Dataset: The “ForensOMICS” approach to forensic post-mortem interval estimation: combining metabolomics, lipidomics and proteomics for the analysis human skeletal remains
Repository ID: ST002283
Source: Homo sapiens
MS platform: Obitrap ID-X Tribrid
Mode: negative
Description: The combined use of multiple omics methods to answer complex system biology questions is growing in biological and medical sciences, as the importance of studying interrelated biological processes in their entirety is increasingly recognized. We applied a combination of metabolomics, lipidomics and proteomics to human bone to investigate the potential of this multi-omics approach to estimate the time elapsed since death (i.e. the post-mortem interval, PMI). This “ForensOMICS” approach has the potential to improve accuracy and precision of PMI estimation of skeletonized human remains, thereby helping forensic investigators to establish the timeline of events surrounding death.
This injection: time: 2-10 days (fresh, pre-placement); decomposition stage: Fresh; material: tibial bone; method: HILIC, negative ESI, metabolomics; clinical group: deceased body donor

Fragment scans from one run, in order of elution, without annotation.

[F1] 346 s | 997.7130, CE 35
Intense [above 50% of base peak]	930.7307, 708.3178, 516.1763, 711.6255, 187.0403, 246.2124, 159.9486, 170.8837, 128.0181, 107.0980, 123.0062

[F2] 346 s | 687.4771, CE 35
Intense [above 50% of base peak]	641.4253, 278.9137, 271.2792, 282.7878, 128.1483

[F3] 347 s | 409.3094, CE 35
Intense [above 50% of base peak]	409.3091
Faint [below 15%]	143.9607, 395.2043, 316.7828, 224.0832, 101.1303

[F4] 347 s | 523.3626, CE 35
Intense [above 50% of base peak]	485.0004, 407.2234, 144.0323, 112.9850

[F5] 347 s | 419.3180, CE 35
Intense [above 50% of base peak]	89.0238
Moderate [15-50%]	357.2819, 148.9561, 375.2734, 216.9427, 102.0079, 69.0761, 339.7883, 71.0412, 132.9088, 241.0147, 296.3421, 262.7535

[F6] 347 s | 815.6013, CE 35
Intense [above 50% of base peak]	815.6008
Moderate [15-50%]	328.0493, 671.2795, 612.7916, 240.2248, 222.9637, 326.7410, 248.9809, 196.1247, 157.0444
Faint [below 15%]	93.0347

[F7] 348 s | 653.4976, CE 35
Intense [above 50% of base peak]	111.9369, 187.8335, 147.9256, 139.1647, 409.3064, 303.8411, 86.9528

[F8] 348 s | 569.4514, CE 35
Intense [above 50% of base peak]	391.2325
Moderate [15-50%]	523.3296
Faint [below 15%]	229.2276, 310.1678, 220.8340, 106.8684, 237.2724, 475.1851, 78.0614, 81.9861

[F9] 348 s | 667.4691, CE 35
Intense [above 50% of base peak]	625.4615, 197.8798, 85.0017, 174.9552, 365.9527

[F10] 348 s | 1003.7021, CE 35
Intense [above 50% of base peak]	843.9078, 629.3154, 576.7891, 179.1633, 236.2417, 138.1686
Moderate [15-50%]	98.0269

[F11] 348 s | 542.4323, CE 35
Intense [above 50% of base peak]	173.4106, 173.4012
Moderate [15-50%]	107.0421, 220.4775, 105.4794, 80.8984, 81.8408
Faint [below 15%]	231.9379, 147.2336, 130.6143, 185.4086, 73.6517, 154.6122, 74.1840, 90.5929

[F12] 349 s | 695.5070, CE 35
Intense [above 50% of base peak]	91.9857, 82.9838, 619.0472, 374.0562, 436.4623
